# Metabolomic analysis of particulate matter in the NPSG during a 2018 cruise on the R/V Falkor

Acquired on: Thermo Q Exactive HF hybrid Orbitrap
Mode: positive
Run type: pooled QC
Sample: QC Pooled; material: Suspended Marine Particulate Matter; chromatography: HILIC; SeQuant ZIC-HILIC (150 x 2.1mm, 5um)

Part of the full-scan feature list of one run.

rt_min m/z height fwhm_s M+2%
6.69 153.054 4.1e5 21 -
6.71 152.057 1.8e7 16 1
6.71 162.113 1.0e7 16 1
6.71 155.054 6.1e6 16 -
6.71 174.039 3.7e6 17 -
6.71 177.036 1.2e6 17 -
6.80 148.097 4.1e6 17 -
6.80 236.149 1.5e6 18 -
6.80 104.071 1.0e6 121 -
6.80 146.118 7.2e5 15 -
6.81 128.954 3.8e6 4 -
6.81 87.092 1.5e6 4 -
6.81 62.983 1.3e6 4 -
6.81 76.076 1.2e6 4 -
6.81 181.012 4.6e5 5 -
6.87 180.102 1.8e6 17 -
6.87 173.092 1.0e6 16 -
6.93 121.032 1.5e7 15 5
6.93 160.097 5.3e6 19 -
6.93 165.058 3.1e6 17 -
6.93 147.048 1.9e6 16 5
6.93 166.086 4.6e5 22 -
6.99 161.100 4.1e5 18 -
7.07 122.082 1.6e6 14 -
7.09 62.061 5.4e6 171 -
7.09 312.041 1.1e6 185 -
7.09 171.113 1.0e6 185 -
7.09 169.086 8.9e5 461 -
7.09 181.031 7.7e5 81 -
7.09 126.137 6.8e5 18 -
7.09 109.065 4.8e5 476 -
7.09 290.160 4.2e5 346 -
7.18 160.133 7.6e5 18 -
7.31 155.082 1.3e7 15 -
7.45 158.118 4.2e5 19 -
7.46 116.071 3.3e6 17 -
7.48 70.066 5.0e5 20 -
7.51 123.115 3.4e6 15 -
7.51 225.983 1.7e6 34 109
7.51 122.109 8.2e5 15 -
7.51 186.954 4.2e5 33 -
7.55 143.082 2.2e6 34 -
7.55 128.954 5.4e5 5 -
7.55 126.895 5.3e5 4 -
7.55 124.898 5.1e5 4 -
7.59 338.342 6.5e5 184 -
7.65 152.071 1.7e6 311 -
7.71 144.102 3.4e6 17 -
7.71 141.051 2.0e6 111 -
7.71 97.992 1.2e6 119 -
7.72 123.041 1.3e7 119 15
7.72 124.041 1.7e6 119 -
7.72 106.087 5.0e5 17 -
7.78 82.014 5.0e5 120 -
7.80 164.067 1.1e7 131 15
7.80 165.068 1.1e6 124 -
7.81 139.018 2.5e6 122 -
7.81 180.045 5.1e5 123 -
7.81 166.046 4.6e5 115 -
7.84 61.040 7.7e5 184 -
7.90 265.004 7.8e5 379 -
7.92 132.102 3.1e7 17 -
7.92 250.988 8.6e6 339 -
7.92 166.086 7.7e5 15 -
7.93 268.015 6.6e5 155 -
8.01 160.097 1.2e6 27 -
8.21 162.113 4.4e6 25 -
8.22 135.048 8.0e7 18 5
8.22 136.047 5.8e5 19 -
8.28 146.118 3.0e6 20 -
8.28 179.074 2.4e6 21 5
8.28 193.090 1.3e6 9 4
8.33 129.066 4.2e6 16 -
8.63 236.149 2.0e6 14 -
8.71 212.095 2.1e6 157 -
8.76 101.108 4.4e5 9 -
8.82 259.129 4.7e5 9 -
8.91 148.106 2.3e6 19 -
8.91 165.133 4.7e5 19 -
9.00 176.128 1.0e6 16 -
9.03 74.097 1.8e7 8 -
9.09 118.087 5.0e5 16 -
9.14 116.119 5.0e5 8 -
9.23 339.048 4.6e5 45 -
9.25 104.107 2.9e7 5 -
9.25 711.070 1.3e7 50 -
9.25 252.144 2.7e6 11 -
9.25 660.064 6.0e5 39 -
9.25 283.050 6.0e5 54 -
9.25 874.074 4.6e5 36 -
9.25 875.073 4.3e5 34 49
9.25 872.077 4.2e5 36 -
9.25 269.125 4.1e5 7 -
9.26 338.050 3.6e6 59 -
9.26 342.044 1.2e6 59 -
9.26 393.051 9.9e5 50 -
9.26 285.047 9.6e5 50 -
9.26 395.048 5.2e5 54 -
9.26 389.056 4.3e5 58 -
9.28 713.067 1.6e7 50 -
9.28 715.064 1.3e7 50 55
9.28 709.073 6.7e6 50 -
9.28 719.059 3.0e6 54 32
9.28 444.057 2.1e6 46 -
9.28 552.061 2.0e6 39 -
9.28 553.059 1.8e6 39 -
9.28 554.058 1.7e6 38 37
9.28 448.051 1.5e6 47 -
9.28 497.060 1.3e6 44 -
9.28 607.060 7.2e5 35 49
9.28 605.063 6.7e5 35 -
9.28 606.062 5.1e5 28 -
9.28 658.067 5.0e5 39 -
9.28 495.063 4.6e5 39 -
9.29 446.054 2.4e6 49 -
9.29 712.069 2.2e6 39 -
9.29 336.053 1.8e6 60 -
9.29 499.057 1.7e6 39 -
9.29 707.076 1.6e6 48 -
9.29 551.062 1.3e6 39 -
9.29 442.060 7.7e5 46 -
9.29 503.051 6.0e5 39 -
9.29 450.048 5.5e5 47 -
9.29 419.552 4.4e5 38 -
9.31 340.047 3.0e6 59 -
9.31 177.044 1.8e6 55 -
9.31 179.041 1.7e6 56 -
9.31 391.053 1.0e6 54 -
9.31 121.068 9.8e5 4 -
9.31 550.063 9.4e5 39 -
9.31 245.113 5.4e5 7 -
9.31 95.044 5.3e5 121 -
9.31 418.554 4.3e5 29 -
9.32 127.087 4.5e5 4 -
9.34 714.065 2.4e6 39 -
9.34 501.054 1.2e6 39 -
9.34 115.087 1.1e6 5 -
9.34 103.087 9.7e5 5 -
9.34 137.063 7.0e5 4 -
9.34 287.044 6.7e5 50 -
9.34 718.059 5.7e5 40 -
9.34 447.052 4.2e5 39 -
9.35 181.038 5.7e5 50 -
9.35 873.076 4.8e5 32 -
9.38 60.065 1.2e6 7 -
9.43 170.994 6.7e5 63 -
9.43 172.991 5.3e5 61 -
9.49 207.984 6.6e5 63 -
9.51 194.010 4.7e6 74 79
9.51 200.008 9.1e5 80 8
9.52 179.074 2.5e6 23 5
9.52 164.960 4.9e5 68 -
9.52 94.546 4.2e5 47 -
9.57 198.011 2.8e6 82 -
9.57 198.004 8.9e5 69 -
9.57 205.987 6.7e5 55 -
9.57 209.987 6.5e5 78 -
9.57 166.957 5.2e5 68 -
9.57 211.984 4.4e5 79 -
9.58 152.983 1.7e6 72 -
9.58 154.980 1.3e6 71 -
9.58 287.933 5.5e5 24 -
9.58 115.958 5.2e5 37 -
9.58 291.926 5.2e5 23 -
9.60 156.984 2.0e6 81 32
9.61 289.930 9.1e5 23 -
9.63 176.092 5.5e5 13 -
9.64 258.110 9.8e5 16 -
9.69 182.033 9.7e6 26 46
9.69 141.007 2.9e6 19 47
9.69 132.077 9.3e5 18 -
9.69 159.017 8.0e5 25 47
9.69 257.990 4.6e5 7 89
9.69 186.028 4.0e5 22 -
9.70 198.997 8.1e5 6 -
9.70 240.023 6.8e5 9 48
9.70 200.994 5.4e5 6 16
9.70 93.074 4.7e5 12 -
9.70 214.975 4.2e5 6 -
9.72 193.053 2.9e6 13 5
9.73 239.022 7.9e5 120 -
9.75 183.029 1.3e6 194 -
9.75 225.021 8.5e5 194 31
9.75 313.001 6.5e5 194 -
9.75 269.011 4.1e5 194 -
9.76 123.041 3.1e7 199 15
9.76 181.031 4.7e6 194 -
9.76 82.014 1.4e6 78 -
9.76 157.074 7.4e5 16 10
9.76 126.022 4.6e5 20 -
9.78 155.982 5.9e5 195 -
9.81 165.067 2.8e6 199 -
9.81 199.042 9.8e5 194 -
9.83 209.048 1.2e6 19 -
9.87 164.067 2.6e7 199 15
9.87 197.009 1.6e6 195 -
9.89 124.044 1.3e6 200 -
9.90 62.061 6.6e6 67 -
9.95 147.077 4.0e6 15 -
9.95 130.050 2.4e6 15 -
9.96 84.045 6.5e5 16 -
9.98 94.546 4.1e5 65 -
10.02 118.065 4.3e5 546 -
10.04 152.071 7.5e5 491 -
10.04 312.041 6.4e5 62 -
10.08 333.130 8.3e5 14 -
10.08 372.191 6.6e5 12 -
10.18 90.056 5.3e5 15 -
10.22 171.113 4.9e5 202 -
10.24 104.071 1.0e6 24 -
10.63 100.025 7.3e5 199 -
10.66 353.056 4.9e5 29 -
10.84 148.061 2.2e6 15 -
10.85 130.050 5.0e5 16 -
10.91 72.082 4.3e5 62 -
10.93 166.046 9.4e5 199 -
11.04 367.094 1.2e6 91 -
11.10 94.546 4.1e5 46 -
11.11 309.041 4.6e5 115 -
11.38 82.014 1.2e6 120 -
11.40 138.091 3.1e6 501 -
11.47 141.051 4.8e6 200 -
11.68 128.954 1.9e6 5 -
11.68 120.973 4.6e5 4 -
11.68 62.983 4.6e5 5 -
11.79 128.954 2.5e6 5 -
11.79 87.092 7.9e5 4 -
11.79 62.983 4.2e5 6 -
11.81 143.049 7.3e5 200 -
11.90 142.052 6.4e5 200 -
11.91 97.992 2.9e6 199 -
11.97 296.046 1.1e6 188 -
12.17 312.041 5.4e5 83 -
12.18 62.061 5.2e6 89 -
12.24 139.018 6.0e6 199 -
12.35 128.954 5.8e6 4 -
12.48 180.045 1.1e6 199 -
12.48 151.035 6.0e5 198 -
12.53 128.954 2.4e6 4 -
12.53 122.007 1.3e6 123 -
12.53 62.983 6.1e5 5 -
12.53 120.973 4.5e5 4 -
12.68 128.954 7.9e5 4 -
12.68 62.983 4.1e5 5 -
12.95 224.979 4.2e5 6 -
12.98 144.982 3.4e6 635 -
12.98 212.095 1.3e6 147 -
13.10 481.904 1.4e6 28 -
13.10 822.992 1.2e6 20 -
13.10 596.898 8.4e5 27 -
13.10 365.011 6.8e5 23 -
13.10 407.936 6.4e5 30 -
13.10 293.991 5.0e5 35 -
13.10 575.977 4.2e5 22 -
13.12 363.016 5.3e6 23 -
13.12 478.010 4.0e6 22 18
13.12 593.004 3.9e6 22 25
13.12 317.991 3.4e6 40 -
13.12 707.998 2.5e6 22 -
13.12 810.908 1.3e6 26 -
13.12 368.943 8.2e5 30 28
13.12 581.921 6.9e5 27 -
13.12 496.866 4.4e5 39 -
13.13 230.995 2.4e6 28 -
13.13 250.018 1.0e6 25 -
13.13 262.034 4.5e5 53 -
13.15 94.546 4.9e5 44 -
13.16 248.022 1.1e7 28 -
13.16 709.995 6.7e5 23 -
13.18 133.028 1.9e7 29 -
13.18 465.926 1.0e7 28 31
13.18 391.959 7.3e6 33 25
13.18 276.965 5.3e6 46 -
13.18 580.920 3.6e6 28 -
13.18 695.914 3.3e6 26 43
13.18 350.932 3.1e6 34 25
13.18 292.942 1.9e6 40 -
13.18 366.910 1.5e6 35 -
13.18 333.969 1.1e6 39 -
13.18 135.024 9.0e5 29 -
13.18 367.959 7.5e5 28 -
13.18 95.044 6.3e5 231 -
13.18 318.992 5.7e5 41 -
13.18 448.900 4.4e5 28 32
13.19 94.046 4.3e6 683 -
13.19 582.917 1.4e6 27 -
13.19 494.869 9.9e5 34 -
13.19 319.988 7.0e5 40 -
13.19 711.892 6.0e5 27 -
13.21 294.975 1.1e6 30 -
13.21 812.905 6.8e5 23 -
13.30 278.962 1.1e6 46 -
13.31 244.024 1.1e7 59 -
13.31 260.001 2.5e6 57 5
13.33 114.559 4.6e5 49 -
13.36 338.342 8.6e5 209 -
13.36 367.971 4.5e5 15 -
13.36 142.939 4.4e5 4 -
13.36 282.279 4.1e5 167 -
13.37 202.997 5.9e6 61 15
13.37 221.008 1.9e6 57 -
13.37 246.021 1.8e6 58 -
13.37 265.004 1.5e6 62 -
13.37 218.975 1.2e6 60 -
13.37 420.902 7.9e5 51 -
13.39 94.547 4.4e5 31 -
13.48 87.092 2.5e6 4 -
13.48 142.939 1.6e6 4 -
13.48 97.077 6.6e5 4 -
13.48 103.087 6.0e5 4 -
13.48 89.072 5.7e5 4 -
13.48 73.077 5.5e5 4 -
13.48 129.102 5.3e5 4 -
13.48 75.056 4.4e5 4 -
13.48 113.071 4.2e5 4 -
13.48 98.072 4.1e5 4 -
13.55 142.939 2.6e6 4 -
13.55 87.092 2.6e6 4 -
13.55 137.983 2.4e6 4 -
13.55 252.977 1.2e6 4 -
13.55 396.914 1.1e6 4 26
13.55 353.936 1.0e6 342 -
13.55 470.882 9.6e5 15 34
13.55 322.947 9.2e5 4 19
13.55 111.092 7.9e5 4 -
13.55 89.072 6.5e5 4 -
13.55 97.077 6.5e5 4 -
13.55 101.071 6.3e5 4 -
13.55 103.087 5.8e5 6 -
13.55 113.071 4.8e5 4 -
13.55 99.056 4.5e5 4 -
13.55 94.547 4.1e5 20 -
13.58 292.015 4.9e5 62 -
13.60 250.988 1.5e7 76 -
13.60 146.980 1.5e6 636 -
13.60 268.015 1.1e6 76 -
13.66 87.092 1.7e6 4 -
13.66 224.979 1.5e6 4 16
13.66 142.939 1.3e6 4 -
13.66 100.076 5.1e5 662 -
13.66 101.071 4.3e5 4 -
13.66 281.920 4.0e5 4 -
13.72 355.935 4.8e5 323 -
13.80 284.004 5.1e5 55 -
13.81 74.097 4.4e6 596 -
13.83 123.081 1.5e6 526 -
13.83 296.046 1.2e6 272 -
13.83 169.086 6.7e5 544 -
13.83 111.081 5.9e5 526 -
13.83 95.086 4.1e5 545 -
13.84 97.065 7.2e5 458 -
13.90 312.041 4.9e5 108 -
14.09 182.032 8.7e5 390 -
14.42 128.954 2.2e6 5 -
14.42 87.092 1.1e6 4 -
14.42 120.973 4.6e5 4 -
14.54 128.954 1.7e6 5 -
14.88 62.982 7.8e5 6 -
14.88 120.973 6.4e5 4 -
15.38 128.954 3.3e6 4 -
15.46 128.954 2.1e6 4 -
15.46 62.983 1.1e6 4 -
15.46 120.973 8.7e5 4 -
15.55 313.001 4.8e5 353 -
15.56 123.041 2.7e7 380 1
15.56 181.031 2.7e6 354 -
15.82 128.954 6.1e5 5 -
15.85 170.069 4.8e5 26 -
16.02 128.954 8.0e6 4 -
16.02 87.092 1.9e6 4 -
16.02 126.103 1.1e6 5 -
16.02 111.092 9.5e5 4 -
16.02 97.077 8.7e5 4 -
16.02 115.087 6.2e5 4 -
16.02 113.108 6.1e5 37 -
16.02 103.087 5.6e5 4 -
16.02 124.087 5.5e5 434 -
16.02 113.071 5.3e5 5 -
16.02 130.098 5.3e5 5 -
16.02 98.072 5.2e5 4 -
16.02 140.082 4.9e5 4 -
16.02 120.973 4.7e5 5 -
16.02 101.071 4.6e5 4 -
16.02 112.087 4.5e5 6 -
16.02 109.076 4.4e5 4 -
16.02 131.082 4.1e5 4 -
16.43 128.954 7.2e5 4 -
16.67 61.040 6.1e5 297 -
16.75 175.119 1.2e6 39 -
17.11 139.018 5.2e6 378 -
17.11 199.042 6.7e5 352 -
17.13 225.021 5.4e5 353 -
17.17 197.009 1.2e6 355 -
17.32 183.029 7.6e5 354 -
17.41 128.954 5.3e6 4 -
17.41 87.092 1.6e6 4 -
17.41 186.944 9.8e5 4 -
17.41 111.092 6.6e5 4 -
17.41 120.973 6.2e5 4 -
17.41 62.983 6.2e5 4 -
